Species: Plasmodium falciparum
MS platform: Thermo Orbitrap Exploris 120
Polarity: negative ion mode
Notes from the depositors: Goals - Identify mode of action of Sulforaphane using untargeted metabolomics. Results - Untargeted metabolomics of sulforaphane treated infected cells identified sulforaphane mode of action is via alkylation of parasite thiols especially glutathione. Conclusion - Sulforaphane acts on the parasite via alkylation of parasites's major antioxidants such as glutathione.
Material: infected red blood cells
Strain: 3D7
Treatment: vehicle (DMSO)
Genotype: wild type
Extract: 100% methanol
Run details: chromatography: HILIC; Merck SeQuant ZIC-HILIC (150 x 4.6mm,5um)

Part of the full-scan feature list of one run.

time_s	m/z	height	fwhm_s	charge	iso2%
343	319.231	3.0e5	82	-	-
344	222.158	1.1e5	55	-	-
344	201.113	6.7e4	18	-	-
345	205.160	4.0e5	59	1	-
345	421.227	1.4e5	64	-	-
345	199.145	8.4e4	161	-	-
346	93.021	8.9e4	25	-	-
346	277.176	6.9e4	31	-	-
346	222.085	6.8e4	49	-	-
346	233.155	6.5e4	50	-	-
347	77.014	8.9e4	15	-	-
349	309.170	1.7e5	62	-	-
349	175.097	1.4e5	18	-	-
349	435.227	1.1e5	23	-	-
349	371.066	8.1e4	104	-	-
350	170.082	7.0e4	25	-	-
350	405.263	1.0e5	16	-	-
351	250.145	9.4e4	37	-	-
351	236.125	8.4e4	46	-	-
351	185.155	8.0e4	49	-	-
351	661.395	7.5e4	36	-	-
352	135.971	2.9e5	25	-	-
352	277.145	1.4e5	52	-	-
352	189.132	1.2e5	43	-	-
352	237.109	1.2e5	50	-	-
352	783.501	1.0e5	37	-	-
353	391.297	1.3e5	43	-	-
353	392.761	1.2e5	32	2	-
353	293.165	8.7e4	9	-	-
353	277.174	7.9e4	49	-	-
353	807.502	6.7e4	37	-	-
353	241.181	6.7e4	15	-	-
353	79.957	6.5e4	67	-	-
353	728.524	6.4e4	5	-	-
353	255.224	6.3e4	9	-	-
354	221.082	4.5e5	64	-	-
354	389.270	2.3e5	65	-	-
354	76.970	1.1e5	37	-	-
355	165.041	3.3e5	182	-	-
355	393.769	3.0e5	30	-	-
355	230.155	1.1e5	46	-	-
355	725.493	6.5e4	10	-	-
355	177.092	6.3e4	22	-	-
355	329.288	6.3e4	6	-	-
356	342.134	1.5e5	42	-	-
357	367.224	3.3e5	38	-	-
357	495.323	2.0e5	46	-	-
357	196.984	1.9e5	52	-	-
357	220.147	1.6e5	57	-	-
357	382.206	1.3e5	43	-	-
357	625.419	1.1e5	15	-	-
357	496.307	1.1e5	41	-	-
357	705.473	8.4e4	25	-	-
357	379.753	7.7e4	24	-	-
357	481.332	7.5e4	50	-	-
357	772.514	7.5e4	7	-	-
357	241.145	7.2e4	57	-	-
357	254.103	7.1e4	34	-	-
358	235.121	5.7e5	61	-	-
358	785.517	2.5e5	52	-	-
358	571.367	1.2e5	27	-	-
358	261.113	9.5e4	39	-	-
358	806.498	8.7e4	61	-	-
358	180.992	6.8e4	12	-	-
358	182.009	6.3e4	38	-	-
359	903.611	6.9e4	17	-	-
360	809.517	2.7e5	66	-	-
360	886.554	1.6e5	20	-	-
360	678.445	1.1e5	32	-	-
360	333.207	8.0e4	14	-	-
360	418.187	7.5e4	42	-	-
360	739.004	6.8e4	28	-	-
360	291.164	6.4e4	37	-	-
360	641.091	1.2e5	45	-	-
360	368.227	8.9e4	23	-	-
360	138.020	8.5e4	39	-	-
361	97.299	1.4e5	11	-	-
361	353.200	1.4e5	46	-	-
361	911.566	1.4e5	76	-	-
361	883.535	1.2e5	51	-	-
361	235.134	8.1e4	30	-	-
361	840.568	7.3e4	46	-	-
361	209.155	7.2e4	32	-	-
361	496.326	7.2e4	34	-	-
362	885.550	3.2e5	63	-	-
362	211.098	1.6e5	22	-	-
362	873.610	6.9e4	8	-	-
362	863.677	6.7e4	9	-	-
363	381.203	5.8e5	50	-	-
363	327.181	3.5e5	27	-	-
363	774.528	2.7e5	39	-	-
363	806.556	1.9e5	15	-	-
363	267.109	1.5e5	20	-	-
363	235.170	7.3e4	58	-	-
363	320.235	6.7e4	61	-	-
364	823.591	6.3e5	18	-	-
364	838.561	4.9e5	53	-	-
364	699.497	3.4e5	21	1	-
364	702.517	3.0e5	16	1	-
364	758.498	2.3e5	35	-	-
364	792.539	2.2e5	8	1	-
364	203.869	2.1e5	18	-	-
364	782.498	1.9e5	47	-	-
364	213.161	1.8e5	23	-	-
364	691.458	1.7e5	36	1	-
364	887.566	1.4e5	18	-	-
364	87.729	1.2e5	18	-	-
364	719.533	1.1e5	13	-	-
364	816.540	9.3e4	11	-	-
364	325.184	7.9e4	31	-	-
364	88.285	7.6e4	17	-	-
364	180.034	7.2e4	8	-	-
365	239.140	5.8e5	50	-	-
365	844.571	3.7e5	19	-	-
365	87.617	2.9e5	38	-	-
365	878.696	1.9e5	13	-	-
365	859.535	1.6e5	56	-	-
365	617.476	1.4e5	8	-	-
365	912.569	1.3e5	14	-	-
365	90.060	1.2e5	51	-	-
365	700.565	1.2e5	9	-	-
365	766.575	1.2e5	12	-	-
365	890.706	9.9e4	9	-	-
365	279.191	9.7e4	9	-	-
365	339.185	9.7e4	22	-	-
365	299.259	9.1e4	74	-	-
365	213.077	8.9e4	25	-	-
365	725.513	7.5e4	15	-	-
365	771.519	7.2e4	15	-	-
366	784.514	5.1e5	47	-	-
366	279.180	4.5e5	81	1	-
366	265.148	3.5e5	67	-	-
366	796.563	2.4e5	18	-	-
366	801.576	2.1e5	7	1	-
366	94.290	1.7e5	16	-	-
366	747.565	1.5e5	10	-	-
366	690.509	1.4e5	19	-	-
366	833.519	1.3e5	47	-	-
366	91.287	1.3e5	15	-	-
366	642.487	1.0e5	6	-	-
366	900.690	8.8e4	5	-	-
366	94.185	7.8e4	10	-	-
366	817.608	7.4e4	7	-	-
366	884.538	6.5e4	20	-	-
367	761.517	7.2e5	40	1	-
367	808.514	4.7e5	67	-	-
367	861.671	4.3e5	13	1	-
367	761.545	3.5e5	10	-	-
367	728.597	2.5e5	13	1	-
367	97.076	2.4e5	13	-	-
367	192.584	2.3e5	7	-	-
367	903.717	2.3e5	10	1	-
367	839.565	2.3e5	59	-	-
367	97.299	2.0e5	5	-	-
367	239.092	1.7e5	25	-	-
367	856.691	1.2e5	9	-	-
367	869.575	1.2e5	13	-	-
367	87.393	1.1e5	33	-	-
367	199.007	1.1e5	7	-	-
367	759.501	1.1e5	39	-	-
367	82.729	1.0e5	5	-	-
367	689.497	8.1e4	5	-	-
368	871.655	6.3e5	13	1	-
368	845.640	4.2e5	12	-	-
368	901.702	3.4e5	10	1	-
368	819.623	3.2e5	13	1	-
368	84.841	3.1e5	12	-	-
368	386.183	2.9e5	15	-	-
368	842.556	2.1e5	18	1	-
368	748.528	2.1e5	18	-	-
368	824.594	2.0e5	16	-	-
368	90.010	1.9e5	168	-	-
368	722.513	1.6e5	15	1	-
368	116.929	1.5e5	15	-	-
368	671.466	1.4e5	15	-	-
368	769.559	1.3e5	16	-	-
368	807.559	1.3e5	15	-	-
368	71.014	1.3e5	62	-	-
368	97.187	1.1e5	12	-	-
368	888.690	1.1e5	14	-	-
368	836.600	1.1e5	15	-	-
368	675.497	1.1e5	8	-	-
368	207.139	1.1e5	37	-	-
368	92.022	9.7e4	22	-	-
368	97.411	9.7e4	12	-	-
368	775.532	9.4e4	24	-	-
368	780.540	8.2e4	10	-	-
368	800.545	6.7e4	16	-	-
369	847.591	6.0e5	17	-	-
369	735.530	5.9e5	11	1	-
369	771.568	3.8e5	9	1	-
369	674.485	3.6e5	21	-	-
369	269.103	3.5e5	8	-	-
369	616.471	3.4e5	15	-	-
369	792.556	2.6e5	13	-	-
369	588.307	2.5e5	9	-	-
369	105.936	2.2e5	15	-	-
369	700.529	2.1e5	14	-	-
369	872.602	1.9e5	12	-	-
369	777.578	1.8e5	14	-	-
369	439.329	1.6e5	7	-	-
369	859.655	1.5e5	15	1	-
369	659.514	1.5e5	8	-	-
369	769.624	1.3e5	15	-	-
369	307.166	1.2e5	59	-	-
369	84.952	1.0e5	12	-	-
370	81.059	7.0e5	8	-	-
370	717.485	4.4e5	10	1	-
370	792.596	4.3e5	14	-	-
370	82.616	4.2e5	7	-	-
370	293.195	3.3e5	64	-	-
370	248.080	3.1e5	5	-	-
370	726.581	2.9e5	16	-	-
370	81.170	2.5e5	5	-	-
370	237.113	2.5e5	6	-	-
370	129.092	2.4e5	8	-	-
370	845.575	1.9e5	17	-	-
370	762.549	1.7e5	10	-	-
370	804.576	1.6e5	20	-	-
370	84.173	1.4e5	5	-	-
370	82.728	1.4e5	5	-	-
370	723.497	1.3e5	15	-	-
371	745.514	7.3e5	7	1	-
371	137.024	4.7e5	6	-	-
371	663.426	2.9e5	6	1	-
371	129.056	2.5e5	6	-	-
371	732.522	2.3e5	12	-	-
371	194.119	2.2e5	6	-	-
371	861.615	1.7e5	7	-	-
371	328.155	1.6e5	51	-	-
371	526.315	7.1e5	4	-	-
371	226.158	7.1e5	4	-	-
371	214.145	6.6e5	4	-	-
371	540.331	6.0e5	5	-	-
371	582.342	5.8e5	5	1	-
371	503.352	5.7e5	5	-	-
371	187.098	5.6e5	5	-	-
371	171.103	5.4e5	6	-	-
371	215.092	5.3e5	5	-	-
371	228.160	4.9e5	5	-	-
371	173.082	4.7e5	4	-	-
371	448.307	4.7e5	4	-	-
371	199.097	4.4e5	6	-	-
371	175.098	3.5e5	5	-	-
371	268.167	3.5e5	4	-	-
371	173.118	3.4e5	5	-	-
371	193.072	3.0e5	4	-	-
371	440.313	2.9e5	4	-	-
371	570.378	2.6e5	4	-	-
371	568.362	2.3e5	5	-	-
371	260.129	1.5e5	6	-	-
371	467.324	1.5e5	5	-	-
372	480.309	7.0e5	5	1	-
372	965.666	6.3e5	4	1	-
372	544.268	6.1e5	4	-	-
372	520.268	5.8e5	3	-	-
372	903.665	5.4e5	4	-	-
372	201.077	5.1e5	4	-	-
372	173.046	4.9e5	4	-	-
372	189.113	4.6e5	5	-	-
372	205.108	4.5e5	8	-	-
372	213.077	4.2e5	4	-	-
372	542.347	4.2e5	5	-	-
372	217.108	4.1e5	4	-	-
372	152.072	3.7e5	6	-	-
372	254.104	2.9e5	4	-	-
372	233.139	2.7e5	5	-	-
372	241.072	2.7e5	5	-	-
372	409.236	2.6e5	5	-	-
372	243.124	2.6e5	7	-	-
372	259.119	2.1e5	5	-	-
372	229.072	2.0e5	4	-	-
372	437.268	2.0e5	5	-	-
372	285.207	2.0e5	5	-	-
372	448.230	1.9e5	5	-	-
372	476.278	1.9e5	4	-	-
372	241.145	1.7e5	5	-	-
372	302.197	1.7e5	5	-	-
372	716.475	1.7e5	11	-	-
372	984.723	1.5e5	36	-	-
373	187.109	5.7e5	19	-	-
373	231.087	5.4e5	4	-	-
373	203.092	5.3e5	5	-	-
373	226.109	5.2e5	4	-	-
373	357.061	4.9e5	3	-	-
373	440.251	4.6e5	5	-	-
373	186.114	4.4e5	3	-	-
373	660.279	4.3e5	4	-	-
373	127.040	4.3e5	4	-	-
373	87.045	4.3e5	5	-	-
373	470.255	4.2e5	4	2	-
373	595.319	4.0e5	3	-	-
373	209.045	4.0e5	3	-	-
373	227.140	3.7e5	4	-	-
373	471.262	3.6e5	4	-	-
373	210.077	3.2e5	5	-	-
373	226.072	3.1e5	3	-	-
373	83.050	3.1e5	4	-	-
373	189.077	3.1e5	4	-	-
373	370.235	3.1e5	4	-	-
373	181.062	2.9e5	5	-	-
373	281.152	2.8e5	4	-	-
373	203.056	2.8e5	3	-	-
373	247.119	2.8e5	4	-	-
373	217.072	2.4e5	3	-	-
373	273.135	2.3e5	7	-	-
373	185.046	2.2e5	3	-	-
373	243.087	1.6e5	6	-	-
373	229.108	1.6e5	4	-	-
374	380.257	5.8e5	4	-	-
374	665.327	5.0e5	4	-	-
374	634.382	4.7e5	4	-	-
374	688.331	4.0e5	5	-	-
374	501.665	3.5e5	4	-	-
374	417.199	3.1e5	3	-	-
374	515.681	2.5e5	4	-	-
374	378.241	2.3e5	3	-	-
374	198.041	2.2e5	4	-	-
374	170.082	1.9e5	3	-	-
374	306.077	1.9e5	5	-	-
374	147.066	1.7e5	4	-	-
375	715.470	3.3e5	24	-	-
375	254.698	3.1e5	5	-	-
375	293.196	1.2e5	61	-	-
375	1030.355	9.9e4	5	-	-
376	955.689	6.7e5	69	1	-
376	969.705	4.5e5	68	1	-
376	253.217	2.1e5	380	-	-
376	983.720	1.8e5	64	-	-
376	177.023	1.5e5	15	-	-
376	714.423	1.4e5	7	-	-
376	81.170	1.1e5	74	-	-
376	834.587	9.8e4	34	-	-
376	82.728	6.4e4	71	-	-
377	75.010	1.3e5	6	-	-
377	718.530	1.2e5	62	-	-
377	765.527	1.1e5	46	-	-
377	77.013	9.2e4	16	-	-
377	599.305	9.1e4	14	-	-
377	796.562	6.5e4	36	-	-
377	277.119	6.3e4	13	-	-
378	744.555	3.1e5	40	-	-
378	850.610	1.2e5	42	-	-
378	400.253	1.2e5	51	-	-
378	813.548	8.1e4	21	-	-
378	809.517	7.4e4	43	-	-
379	838.561	1.1e5	64	-	-
379	122.025	7.3e4	19	-	-
379	885.550	7.2e4	68	-	-
379	75.010	7.0e4	15	-	-
380	536.236	1.1e5	14	1	-
380	367.224	1.1e5	35	-	-
380	639.445	1.0e5	20	-	-
380	469.140	8.0e4	11	-	-
381	220.147	6.4e4	69	-	-
381	196.867	1.2e5	91	-	-
381	586.328	1.0e5	14	-	-
381	469.278	9.8e4	13	-	-
381	844.572	8.9e4	65	-	-
382	111.000	1.1e5	78	-	-
382	728.597	7.5e4	34	-	-
382	132.868	7.2e4	29	-	-
383	309.170	7.7e4	45	-	-
383	901.702	6.9e4	35	-	-
384	766.541	1.9e5	64	-	-
384	235.121	1.9e5	69	-	-
384	93.020	7.3e4	5	-	-
384	199.134	6.3e4	35	-	-
385	971.710	8.4e4	63	-	-
386	371.066	6.5e4	15	-	-
387	168.067	3.7e5	11	1	-
387	795.434	9.2e4	36	-	-
387	277.181	7.2e4	5	-	-
388	847.590	1.1e5	55	-	-
388	93.020	6.7e4	13	-	-
389	842.556	6.7e4	51	-	-
389	746.562	6.7e4	53	-	-
390	398.183	6.5e4	17	-	-
391	712.493	8.8e4	48	-	-
391	267.146	7.3e5	16	1	-
391	691.458	7.3e4	58	-	-
392	115.040	1.8e5	28	-	-
392	194.869	1.3e5	57	-	-
392	255.089	9.0e4	17	-	-
392	895.624	7.4e4	29	-	-
393	529.242	1.6e5	12	-	-
394	669.456	3.1e5	32	-	-
394	116.929	1.2e5	15	-	-
394	957.695	1.0e5	68	-	-
394	719.483	8.8e4	19	-	-
394	389.204	8.1e4	15	-	-
394	469.340	6.8e4	46	-	-
395	309.128	1.8e5	19	-	-
395	634.382	6.4e4	15	-	-
396	305.248	9.9e4	75	-	-
397	494.226	8.5e4	15	-	-
397	761.358	7.8e4	19	-	-
399	297.047	1.8e5	118	-	-
399	253.086	1.3e5	7	-	-
399	773.486	8.0e4	68	-	-
